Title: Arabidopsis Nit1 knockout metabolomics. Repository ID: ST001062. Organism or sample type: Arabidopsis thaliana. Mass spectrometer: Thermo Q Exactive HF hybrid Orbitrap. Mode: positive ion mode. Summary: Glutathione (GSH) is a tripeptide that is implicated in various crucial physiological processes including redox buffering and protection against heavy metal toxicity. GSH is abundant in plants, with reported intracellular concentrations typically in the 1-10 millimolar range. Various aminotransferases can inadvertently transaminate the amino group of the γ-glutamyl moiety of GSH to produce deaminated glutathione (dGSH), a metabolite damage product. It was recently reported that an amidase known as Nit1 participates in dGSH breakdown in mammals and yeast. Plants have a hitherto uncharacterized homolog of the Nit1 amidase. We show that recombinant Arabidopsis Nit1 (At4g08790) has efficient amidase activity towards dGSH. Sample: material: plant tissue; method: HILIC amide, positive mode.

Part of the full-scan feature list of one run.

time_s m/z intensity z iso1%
420 77.0390 5.5e5 - -
420 216.0949 4.7e5 - -
420 223.8763 4.3e5 - -
421 119.0897 4.0e6 1 2
421 126.1368 2.6e6 - -
421 87.0918 1.1e6 - -
421 128.1402 1.0e6 - -
421 115.1231 6.7e5 - -
421 64.1031 4.7e5 - -
422 291.2343 1.3e6 - -
422 474.1613 6.2e5 - -
422 282.1781 5.2e5 - -
422 253.2784 4.3e5 - -
422 84.0445 8.6e5 - -
422 185.1960 6.0e5 - -
422 257.2648 4.8e5 - -
423 131.1292 1.5e6 - -
423 106.0500 5.2e5 - -
423 86.0965 1.7e6 1 14
423 263.0531 1.1e6 1 10
424 86.0965 3.6e6 1 6
424 128.1462 1.2e6 - -
424 208.0139 7.0e5 - -
424 260.0535 1.8e6 1 9
425 100.1122 7.3e5 - -
425 235.0572 6.9e5 1 5
425 62.0602 5.8e5 - -
425 322.0551 5.2e5 - -
426 145.0796 1.8e6 - -
426 139.9148 1.1e6 - -
426 115.1231 8.1e5 1 7
426 92.0370 6.1e5 - -
426 130.1592 4.9e5 - -
428 412.1827 1.8e6 1 21
428 332.1344 8.0e5 1 20
428 492.1396 6.6e5 1 14
429 186.1603 8.6e5 1 9
429 335.0742 8.6e5 1 12
430 84.0445 9.5e5 1 7
430 100.1122 6.4e5 1 11
430 106.0500 5.6e5 - -
430 111.0918 4.8e5 - -
430 342.1413 1.0e6 1 16
430 102.1279 7.3e5 - -
431 263.0531 1.6e6 1 8
431 146.0603 3.0e6 1 10
431 363.0957 2.3e6 1 18
431 72.0809 7.4e5 - -
431 89.1074 5.2e5 - -
432 325.1398 1.8e6 1 15
432 163.1330 1.7e6 - -
433 386.1306 9.5e5 1 16
433 74.0602 8.3e5 - -
433 224.0776 7.9e5 - -
433 72.0809 7.7e5 - -
435 321.0950 1.1e6 1 14
436 282.1200 3.0e6 1 12
436 338.1094 6.2e5 - -
436 118.0653 1.6e6 - -
436 217.1186 4.6e5 1 16
436 100.1122 5.8e5 - -
436 106.0500 4.9e5 - -
436 70.0289 4.4e5 - -
437 70.0653 1.1e6 - -
437 174.0351 1.3e6 - -
437 137.0788 5.9e5 - -
438 101.0421 2.1e6 1 5
438 158.0611 2.0e6 1 4
438 133.0319 1.1e6 - -
438 118.0686 6.4e5 - -
438 439.2192 4.9e5 1 17
438 255.0978 4.0e6 1 12
438 123.0554 1.7e6 - -
438 145.0795 1.3e6 - -
439 305.1210 5.2e5 - -
439 214.1019 5.0e5 - -
439 250.1474 2.0e6 1 10
440 304.0797 7.9e5 - -
440 288.1050 5.0e5 - -
440 86.0601 5.0e5 1 7
441 307.0242 7.0e5 1 10
441 86.0601 1.4e6 1 3
441 103.0867 1.1e6 1 3
441 329.0062 6.8e5 - -
442 425.0849 3.1e6 1 17
442 409.1109 1.4e6 1 19
442 404.1556 1.4e6 1 19
442 432.1869 6.7e5 1 21
442 115.1231 6.6e5 - -
442 247.0790 5.6e5 - -
442 263.0530 5.0e5 1 15
443 181.0585 3.2e6 1 7
443 141.0660 2.7e6 1 6
443 197.0325 7.7e5 - -
443 116.0707 6.1e5 - -
443 87.0918 5.9e5 - -
443 111.0918 5.2e5 - -
443 118.0653 1.3e6 - -
444 380.0779 5.0e5 1 16
444 105.0370 3.5e6 1 4
444 364.1040 7.2e5 1 13
445 156.1133 6.6e5 - -
445 194.1178 9.2e5 - -
445 221.0250 4.8e5 - -
445 220.0301 4.2e5 - -
446 118.0653 1.3e6 - -
447 131.1292 2.9e6 1 6
447 162.0762 3.3e6 1 7
447 175.1192 1.2e6 1 5
447 196.0234 9.7e5 1 3
447 84.0445 9.4e5 - -
447 244.0795 8.9e5 1 8
447 249.0373 6.3e5 - -
447 210.1102 4.9e5 1 15
448 130.0500 1.8e6 - -
448 89.0711 1.5e6 - -
448 118.0653 1.4e6 - -
448 180.0493 5.2e5 - -
448 107.9669 4.2e5 - -
449 259.1478 9.1e5 - -
450 146.1653 3.9e6 - -
450 307.0794 3.8e6 1 12
450 335.0742 2.9e6 1 11
450 319.1004 2.6e6 1 13
450 145.0796 9.0e5 - -
450 323.0742 5.0e5 - -
451 195.0689 3.0e6 1 8
451 240.1267 1.6e6 1 9
451 142.0687 4.2e5 - -
452 469.0986 1.5e6 1 16
452 452.0719 1.2e6 1 17
452 474.0538 1.0e6 1 14
452 512.0099 9.2e5 1 15
452 394.0971 7.5e5 1 20
452 496.0358 7.3e5 1 16
452 497.1298 5.8e5 1 20
452 490.0279 5.1e5 1 19
452 214.1021 4.9e5 - -
452 160.1082 4.9e5 - -
453 98.0602 1.6e6 1 6
453 89.1074 4.9e5 - -
453 241.1549 3.0e6 - -
453 383.0953 1.8e6 1 17
453 182.0816 8.1e5 1 12
453 399.0693 5.9e5 - -
454 236.1317 7.5e5 - -
455 132.0478 3.0e6 - -
455 217.0507 1.6e6 1 7
455 64.0160 7.7e5 - -
455 258.1138 6.2e5 - -
455 364.0862 6.2e5 - -
455 308.1222 5.2e5 - -
455 497.9939 1.4e6 - -
455 210.1103 7.5e5 - -
456 70.0654 3.2e6 - -
456 236.0719 1.7e6 - -
456 90.9768 3.2e6 - -
456 64.0160 2.8e6 - -
456 177.1562 2.2e6 - -
456 160.0346 1.7e6 - -
456 226.9516 1.6e6 - -
456 550.0075 9.5e5 - -
456 162.0503 6.6e5 - -
456 158.9642 6.5e5 - -
456 242.9855 5.0e5 - -
457 154.1678 2.5e6 - -
457 221.0035 1.7e6 1 6
457 276.0032 1.6e6 - -
457 168.0455 1.3e6 - -
457 446.0224 6.1e5 - -
457 128.0530 6.1e5 - -
457 218.0283 5.5e5 - -
457 165.1394 4.4e5 - -
457 178.0356 3.4e6 - -
457 344.0836 2.0e6 1 16
457 138.0527 1.8e6 - -
457 468.0043 1.4e6 - -
457 130.0323 8.0e5 - -
457 116.0746 7.4e5 - -
457 156.1714 6.1e5 - -
457 366.0658 5.3e5 - -
457 167.1355 4.6e5 - -
458 162.1126 6.5e5 - -
458 182.0789 5.7e5 - -
458 162.0584 2.4e6 1 5
458 114.0374 8.3e5 - -
458 72.0809 3.1e6 - -
458 130.0864 2.9e6 - -
458 229.1550 2.1e6 - -
458 360.0943 1.9e6 1 16
458 347.1318 1.8e6 - -
458 215.1392 1.7e6 1 14
458 182.0305 1.4e6 - -
458 87.0442 1.3e6 - -
458 217.0506 1.3e6 - -
458 240.0845 1.1e6 - -
458 342.1763 1.1e6 - -
458 257.0634 1.0e6 - -
458 696.1777 1.0e6 - -
458 308.1221 9.7e5 - -
